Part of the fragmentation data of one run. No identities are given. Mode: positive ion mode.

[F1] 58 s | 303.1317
231.0669 3
213.0632 5
208.0700 5
207.0618 9
206.0568 11
196.0670 18
195.0639 100
190.0220 6
184.0749 4
182.0608 4
181.0513 4
167.0405 5
164.0423 9
162.0279 5
152.0275 3
136.9947 3
125.0479 3
123.0546 3
109.0585 4
105.0429 3
95.0397 3
83.9757 3
82.9725 5
69.9603 3
69.0092 3
61.0065 9
57.0516 4
54.9972 4

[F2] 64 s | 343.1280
327.0957 13
325.1009 31
286.1075 4
282.0810 15
280.0455 19
272.0751 10
262.0850 20
256.1142 12
234.1047 17
224.0754 9
220.0974 7
217.0620 9
214.0619 33
213.0455 100
206.1322 21
167.0792 15
166.0123 5
149.0587 34
123.0455 12
100.0629 18

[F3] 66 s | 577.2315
574.6237 11
524.1293 30
516.1876 21
489.0801 22
445.0899 33
394.1488 10
374.0626 17
355.0460 17
348.2748 20
317.0174 8
313.0292 100
267.1263 24
202.0011 12
140.0585 23

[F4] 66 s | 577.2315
559.2151 30
559.1885 18
477.1330 15
475.1720 22
459.1405 23
449.1511 31
448.1818 26
448.1623 23
447.1578 78
430.1190 49
335.0645 29
333.0748 100
332.0693 59
328.0552 17
301.0538 18
267.1144 88
251.0860 18
240.9954 22
239.1069 20
203.0108 52
198.0059 26
197.0894 21
196.0744 30
175.9844 15
148.0579 23
140.0492 96
139.0675 64
96.0373 27

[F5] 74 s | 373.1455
373.1447 100
360.1146 3
344.1522 1
341.1316 7
324.1193 6
323.1023 1
285.9345 3
284.1365 2
269.0997 19
259.2916 1
257.1747 2
257.1132 1
256.0869 2
254.0688 1
243.0851 2
213.0698 12
207.1042 5
186.0719 3
165.1013 5

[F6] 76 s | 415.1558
415.1604 100
399.0928 3
398.1157 2
397.1504 1
375.1383 1
357.1172 4
341.1226 2
330.0365 1
288.1220 3
251.0820 2
240.1096 4
213.0765 2

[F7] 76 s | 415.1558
415.1608 100
400.1790 5
375.1397 8
370.1717 3
367.1133 4
358.1242 2
358.0859 5
357.1110 12
356.1372 3
352.1419 2
339.1035 4
312.1088 5
311.1135 10
299.1057 13
279.0887 3
273.0983 2
269.0948 6
244.0904 5
243.0847 6
227.0885 3
226.0748 7
225.0670 7
213.0751 12
164.0739 3
140.0739 3
139.0479 2
97.0332 6
69.0343 4

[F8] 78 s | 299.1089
283.9558 8
283.0708 15
272.0499 17
265.0511 12
260.1133 6
257.0735 8
255.0759 15
214.0480 7
213.0359 100
197.0334 12
196.0347 7
195.0582 6
195.0271 92
193.0352 12
189.0609 22
185.0479 10
173.0160 7
167.0737 10
165.0665 3
127.0028 31
110.0301 20
100.0477 4

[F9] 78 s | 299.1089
255.0699 22
253.0162 13
228.0947 42
228.0257 7
224.2511 5
216.9785 4
207.9578 100
197.0435 31
183.0491 29
170.0805 34
156.0436 27
148.0008 26
146.9515 47
132.0290 19
123.9475 20
119.0349 51
117.0278 35
108.9823 44
107.9971 30
105.0051 31
100.9908 76
93.0052 49
91.0227 12
53.0126 60

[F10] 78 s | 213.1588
181.0289 5
153.0375 8
144.0177 17
124.0681 8
116.0146 5
114.0537 3
112.9987 11
110.0617 8
103.0203 4
97.0557 7
95.0281 3
94.0337 20
86.0683 17
84.0483 7
82.0353 19
75.9997 13
72.0530 99
72.0151 27
71.9281 6
70.0401 6
69.0393 15
67.0246 9
67.0111 9
58.0381 3
57.0475 14
57.0183 7
56.0244 13
55.0270 100

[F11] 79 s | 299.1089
299.1123 100
297.0026 2
284.1760 3
283.0999 2
283.0227 6
270.1155 1
229.0911 5
226.0503 3
213.0803 11
203.0791 1
195.1013 6
195.0600 6
188.0685 20
184.0911 4
181.0743 7
171.0899 4

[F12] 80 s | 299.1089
287.1410 36
286.1266 27
254.0920 62
240.1387 21
229.0029 36
226.0025 23
225.1431 38
216.1010 36
215.0772 14
213.0689 43
202.1045 37
198.0864 48
185.1110 23
184.0349 15
183.0845 22
169.0845 43
168.0861 31
167.0618 30
166.0618 19
157.0361 27
154.0521 50
154.0226 64
153.0989 100
144.0778 16
136.0737 37
130.0637 26
81.0588 15
72.0782 22

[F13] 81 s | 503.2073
503.2129 8
445.2640 8
418.1888 5
409.1286 6
400.1718 17
399.1837 18
399.1611 21
386.1357 8
385.1470 8
378.1774 16
329.1971 16
314.1213 56
313.1226 100
313.0168 10
299.1078 67
297.1583 8
281.0998 19
255.0673 12
248.0753 8
228.0894 12
227.0871 68
214.0753 12
213.0715 65
196.0625 12
195.0604 38
166.0148 9
141.0522 13
69.0359 15

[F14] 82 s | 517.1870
500.1561 10
499.1532 23
493.9422 11
418.9893 12
414.1078 39
413.1119 44
397.0622 11
389.0770 16
385.1124 12
360.0352 10
334.0531 17
333.0551 19
328.0621 7
327.0653 78
324.0681 12
323.0741 27
309.0677 10
300.0780 23
299.0751 100
281.0580 39
266.0728 9
263.2024 11
241.0276 18
213.0341 10
195.0279 14
140.0334 39
116.0730 6
84.0492 10

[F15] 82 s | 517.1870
428.1169 18
415.1166 11
413.1095 28
395.0959 9
386.1213 11
358.1284 7
334.0610 10
329.0852 28
328.0750 13
327.0698 87
309.0535 11
301.0829 8
299.0804 58
296.0891 11
282.0667 11
281.0653 10
255.0490 8
246.0570 9
241.0603 19
241.0306 100
223.0207 26
213.0339 31
196.0904 10
196.0307 26
195.0248 94
140.0301 9
127.0022 19
108.9947 12

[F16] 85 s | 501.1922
501.1986 24
427.1484 15
397.1449 38
386.1386 7
385.1418 22
337.1218 22
323.1015 12
312.1100 14
311.1098 80
306.1151 8
300.1054 23
299.1057 68
282.0982 9
281.0948 13
254.0967 10
251.0892 8
238.0704 14
237.0699 26
226.0860 8
225.0742 62
214.0794 15
213.0699 100
196.0593 18
195.0596 93
169.0422 12
139.0348 20
127.0358 17
69.0300 11

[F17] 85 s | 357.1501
357.1497 100
300.1150 1
299.1119 4
299.0358 2
298.1592 1
255.1125 2
254.1072 5
253.1024 53
214.0752 4
213.0706 46
202.9717 2
167.0651 7
158.9762 2
127.0352 2
84.0771 2
69.0320 2

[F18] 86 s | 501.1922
465.1749 12
457.1756 8
441.1580 5
428.1673 4
427.1398 9
398.1391 11
397.1417 58
386.1394 6
352.0924 6
338.1298 3
337.1210 19
314.9385 3
313.1190 14
312.1113 12
311.9266 2
311.1087 100
310.1277 4
300.1059 12
299.1053 42
281.0988 11
251.0823 37
250.1305 2
226.0779 16
225.0702 65
213.0711 35
195.0604 22
127.0390 13
69.0317 16

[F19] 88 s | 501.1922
501.1911 100
484.2323 5
483.1748 1
459.2293 4
443.0904 3
441.1848 1
399.1402 3
398.1453 2
398.0499 6
397.1595 5
390.1219 3
386.1490 2
385.1312 3
332.1524 1
321.0232 1
315.1564 1
311.1024 8
299.1017 14
291.1070 3
226.0743 2
216.0550 5
213.0768 3
195.0575 5
182.0122 8

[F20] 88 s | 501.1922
470.1475 25
397.1540 31
385.1338 39
337.1138 18
311.1049 85
309.1233 16
303.1290 28
301.0851 15
300.1191 15
299.1074 23
281.1061 16
263.0963 31
260.1148 36
251.0803 19
245.0050 25
226.0797 33
225.0665 96
224.1237 15
213.0670 100
204.1051 31
201.0941 21
195.0556 38
170.0505 24
142.1180 35
142.0610 18
140.0691 19
96.0751 25
59.0443 34

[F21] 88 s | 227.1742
227.1715 100
211.0626 3
209.1237 3
201.9895 1
199.1758 13
185.0799 2
185.0609 2
184.1560 4
183.1485 6
182.1513 30
181.1647 2
157.1029 1
155.1544 2
154.1588 6
154.0820 3
146.0057 2
132.0082 3
114.0867 12
109.9862 4
98.9777 3
87.0978 4
86.0940 42
85.0366 1
71.0809 5

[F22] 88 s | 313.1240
313.1208 100
297.1203 9
296.0980 8
271.1090 2
269.1199 3
265.9908 2
255.1781 1
255.1322 2
243.0611 7
241.1129 10
236.1560 5
226.1156 5
215.0950 9
209.0984 8
209.0796 8
184.0751 4
182.0820 3
137.0520 3
131.0341 11
120.0745 1

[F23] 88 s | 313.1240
313.1237 100
297.1686 17
296.1245 27
286.1314 23
279.1457 19
269.1250 18
255.1334 26
249.1428 25
241.1025 22
241.0737 45
229.0946 19
215.1361 24
213.0711 17
211.0924 25
210.0740 35
189.0638 30
185.0148 29
179.1000 29
177.0962 26
157.1724 20
154.0802 26
152.0744 35
135.0653 26
134.0947 22
120.0821 39
102.0591 37
97.0246 44
87.0442 31

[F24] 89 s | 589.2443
586.7116 13
575.2842 12
570.8085 10
485.1599 100
471.1703 12
431.1259 10
399.1789 20
399.1266 46
390.7945 9
385.1080 45
367.0905 11
314.0843 17
313.0876 81
281.0714 22
277.0822 17
227.0500 30
213.0431 23
164.0381 9
124.0121 14

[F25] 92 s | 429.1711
429.1741 100
412.3005 5
412.0943 2
411.2099 4
346.1491 2
337.1007 7
325.1313 3
302.1004 2
298.1235 4
294.0977 6
214.0909 12
158.9587 8
155.0693 12
69.0326 9

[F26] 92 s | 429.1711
429.1688 100
423.0558 2
413.0930 4
362.1566 6
326.1244 5
325.1191 13
299.1277 6
299.1072 13
276.1380 2
262.0969 8
262.0668 3
252.0048 3
249.0758 5
239.0868 27
214.0687 1
213.0833 3
162.0858 11
158.9626 8
153.0518 10
142.0857 2
113.0581 7
105.0328 4
69.0309 43

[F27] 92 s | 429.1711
310.0372 11
292.9309 29
268.9826 3
268.0857 5
237.1230 19
230.1335 15
226.1019 22
217.0753 24
187.0676 12
164.0266 27
163.0890 22
152.1041 36
151.1124 14
136.0485 6
130.0592 18
124.0407 55
74.0602 44
69.0322 100

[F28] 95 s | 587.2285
587.2272 27
513.2018 18
484.1957 13
483.1852 51
409.1331 10
399.1431 10
398.1479 18
397.1447 84
386.1509 13
385.1413 35
380.1484 8
368.1320 10
367.1418 9
367.1238 10
337.1172 15
331.0515 11
311.1063 100
300.1142 10
299.1111 84
283.0995 11
281.0960 79
251.0812 20
226.0824 19
225.0703 43
213.0719 65
195.0582 72
165.0560 14
139.0384 18

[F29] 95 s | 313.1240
313.1222 100
285.1395 32
256.0840 10
242.0604 9
232.1420 21
227.0492 13
216.1108 20
215.0720 11
214.0739 18
213.0673 96
210.0832 32
209.8305 5
209.0791 97
179.0702 5
163.0657 22
127.0190 63

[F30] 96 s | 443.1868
340.1499 23
339.1356 43
332.1193 4
317.1658 6
299.1060 37
281.1031 4
275.1283 5
260.0840 10
253.1065 93
238.0881 3
213.0730 100
196.0556 6
195.0659 87
181.0726 9
167.0620 7
159.0487 5
152.0594 14
146.0565 23
145.0798 5
136.0415 10
128.0405 16
127.0339 15
110.0282 5
87.0450 10
84.0522 10
83.0489 17
81.0664 5
69.0328 27

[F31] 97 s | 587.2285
587.2331 100
585.6263 1
333.1767 1
311.1057 3
255.0837 3
139.0373 2

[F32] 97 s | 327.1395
327.1403 100
310.1236 3
245.0040 4
223.0963 5
213.0744 13
205.1064 3
127.0330 3
69.0330 5

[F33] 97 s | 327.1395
327.1406 38
312.1202 6
311.1794 15
311.0927 8
284.1838 4
284.1370 4
265.1833 7
241.0993 5
225.1535 6
224.0952 14
223.0944 100
223.0005 11
214.0743 15
213.0716 47
199.0786 4
198.1233 20
181.0925 27
174.0080 8
158.9662 14
155.0621 25
149.0174 9
133.0777 13
127.0350 17
124.0714 14
91.0533 20
69.0332 4

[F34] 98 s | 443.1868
443.1814 100
427.2182 1
385.1474 1
384.1776 1
340.1399 2
339.1384 9
313.1089 2
310.0924 1
300.1045 2
299.1006 5
282.0935 1
254.0970 6
253.0953 19
230.0655 3
214.0637 2
213.0653 8
209.0686 2
195.0505 7
170.0598 2
169.0757 1
152.0639 1
145.0838 1

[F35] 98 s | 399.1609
399.1561 100
313.1166 1
299.0973 1
295.1056 2
213.0726 1
213.0618 1
195.0527 1
127.0688 2
103.0284 1

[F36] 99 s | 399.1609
384.2114 40
383.2055 14
382.2104 26
364.2153 10
358.1567 10
344.0650 23
343.9949 19
313.1135 27
301.1576 16
300.1171 18
299.1001 51
295.1104 100
267.1134 12
265.0909 27
254.0810 24
253.1357 30
246.0738 10
231.1011 19
227.0768 42
213.8576 11
213.0691 22
211.0552 15
210.0781 34
209.0702 59
195.0643 35
168.0667 25
147.0853 40
124.0698 27

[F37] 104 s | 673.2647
673.2685 100
600.2349 1
557.2234 1
483.1974 1
449.2054 1
398.1486 1
311.1050 1
224.1239 1
213.0748 2
194.0246 1
132.0987 2

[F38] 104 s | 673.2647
673.2688 100
657.2543 1
599.2265 2
571.2295 1
570.2197 1
569.2376 1
569.2186 1
557.2248 1
484.1916 2
483.1919 2
475.1165 1
472.1967 1
471.1677 2
397.1681 1
397.1289 3
385.1535 4
368.1447 1
311.1076 1
281.0922 1
252.1053 1
251.0903 1
225.0696 1

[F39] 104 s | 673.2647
673.2653 100
629.2326 23
599.2314 11
570.2278 15
569.2137 28
509.1937 12
484.1896 37
483.1850 80
472.1927 21
471.1722 11
424.1557 16
398.1553 29
397.1391 54
387.1488 10
386.1469 15
385.1470 76
368.1387 17
367.1356 42
337.1211 11
311.1093 73
300.1179 27
299.1128 45
281.0967 70
228.0729 8
226.0832 14
225.0690 31
213.0770 18
195.0608 55

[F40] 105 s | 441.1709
441.1677 100
340.3436 1
338.1353 5
337.1263 23
331.0333 2
329.0925 2
299.1053 20
254.9884 3
251.1001 15
251.0847 26
223.0880 3
213.0753 9
195.0629 4
177.1210 4
165.0496 9
158.9303 2
127.0324 2
101.0574 2

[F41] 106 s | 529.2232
529.2300 15
471.3327 6
426.1729 11
425.1705 25
385.1521 17
341.1475 9
340.1418 6
339.1350 40
300.2462 8
300.1106 28
299.1078 51
281.0961 37
253.1314 7
253.1009 89
214.0782 7
213.0711 42
197.0606 5
196.0587 13
195.0612 100
184.0397 6
169.0343 8
167.0598 6
128.0776 8
127.0696 11
84.0122 12
69.0344 6
59.0445 5
58.0706 7

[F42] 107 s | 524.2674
403.1866 3
345.1425 2
317.1469 3
315.3509 3
299.1502 3
259.1190 5
250.1318 2
241.1039 4
174.0782 2
173.0786 3
171.0629 2
157.0731 3
156.0716 6
155.0678 22
145.0841 7
128.0761 7
127.0735 100
105.0500 3
87.0385 3
69.0308 40

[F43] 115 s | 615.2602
513.2207 10
512.2065 21
511.2141 47
427.1717 16
426.1864 14
426.1672 29
425.1703 30
387.1364 19
385.1453 16
367.1470 13
367.1260 12
340.1417 31
339.1360 75
301.1015 13
300.1146 13
299.1103 44
282.1080 11
282.0933 15
281.0925 98
255.0243 14
254.0998 35
253.0963 100
213.0655 42
195.0552 86
152.0684 16
127.0699 14
71.0838 11
69.0297 15

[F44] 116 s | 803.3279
803.3292 100
664.3306 1
461.6986 3
398.7884 4

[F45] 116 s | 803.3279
803.3314 100
665.2218 3
623.2433 1
613.2506 2
499.1213 3
453.1780 7
449.2477 2
281.0836 13
162.1042 4

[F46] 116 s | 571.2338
571.2415 100
542.2938 3

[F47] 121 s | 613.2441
613.2435 100
596.2816 12
527.1631 13
465.3304 4
175.1171 30

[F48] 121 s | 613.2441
613.2441 100
599.4531 3
509.2012 11
471.1928 12
424.1485 11
367.2586 12
296.0758 5
264.0535 3
234.0912 16
175.1174 25
173.0990 10
155.0612 11
117.0850 6

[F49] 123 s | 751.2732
751.2775 100
708.3150 1
689.3074 1
681.8760 1
647.2255 1
563.1987 1
561.2147 2
561.1607 2
493.1615 5
484.2363 1
476.5432 2
475.1492 1
407.1267 6
389.1750 1
389.1194 2
358.3178 1
345.1591 1
321.0822 2
235.0525 2
155.0660 1

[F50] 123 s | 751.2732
666.2539 12
665.2482 13
621.2253 14
579.1915 18
561.2004 13
493.1653 38
475.1590 32
453.1663 17
408.1425 28
407.1259 87
390.1216 21
389.1154 100
368.1320 11
322.0929 14
321.0942 75
305.0723 14
304.0840 24
303.0784 99
281.0990 32
277.0635 20
235.0542 36
217.0428 51
155.0715 19
149.0172 48
131.0031 19
113.0609 13
88.0430 14
69.0342 17

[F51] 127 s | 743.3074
743.3111 100
738.7346 1
643.2325 1
639.2605 1
572.8468 1
553.2065 2
467.1837 3
388.2608 1
385.1640 1
381.1432 1
300.0945 1
281.1089 1
213.0687 1

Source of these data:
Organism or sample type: Antarctic bacteria
Instrument: Agilent QTOF
Treatment: sodium nitroprusside (SNP)
Study: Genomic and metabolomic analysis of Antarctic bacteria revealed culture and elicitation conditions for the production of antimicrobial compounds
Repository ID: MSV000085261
